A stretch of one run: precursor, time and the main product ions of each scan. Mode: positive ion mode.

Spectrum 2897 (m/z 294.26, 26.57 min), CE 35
peakList = [(173.13,24),(249.05,999),(250.20,73)]

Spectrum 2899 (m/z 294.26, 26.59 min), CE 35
peakList = [(173.14,24),(248.99,999),(250.00,102)]

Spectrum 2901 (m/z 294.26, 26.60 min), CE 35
peakList = [(172.98,28),(249.00,999),(250.01,109)]

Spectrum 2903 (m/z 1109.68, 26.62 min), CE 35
peakList = [(1059.92,602),(1063.18,461),(1076.08,439),(1078.23,667),(1086.67,460),(1090.27,999),(1091.01,766),(1092.11,575),(1093.95,449),(1094.83,444)]

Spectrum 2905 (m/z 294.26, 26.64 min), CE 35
peakList = [(173.11,25),(249.01,999),(250.09,94)]

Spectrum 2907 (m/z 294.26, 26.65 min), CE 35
peakList = [(173.10,18),(249.05,999),(250.18,101)]

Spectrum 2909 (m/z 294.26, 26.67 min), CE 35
peakList = [(173.12,26),(249.08,999),(250.06,92)]

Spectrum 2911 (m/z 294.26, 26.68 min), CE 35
peakList = [(173.10,23),(249.04,999),(250.03,97)]

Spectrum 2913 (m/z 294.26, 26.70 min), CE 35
peakList = [(172.98,22),(249.07,999),(250.11,83)]

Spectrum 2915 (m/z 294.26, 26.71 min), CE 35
peakList = [(173.15,28),(249.02,999),(250.12,102)]

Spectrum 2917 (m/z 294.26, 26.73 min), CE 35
peakList = [(173.05,22),(249.07,999),(250.14,107)]

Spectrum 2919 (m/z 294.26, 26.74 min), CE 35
peakList = [(173.06,23),(249.01,999),(250.05,115)]

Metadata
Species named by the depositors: Arabidopsis thaliana
Instrument: LTQ-FT (Thermo Fisher Scientific)
Sample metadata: tissue: culture cell; ecotype: T87; organism: Arabidopsis thaliana
Dataset: Arabidopsis thaliana T87 culture cell metabolite analysis
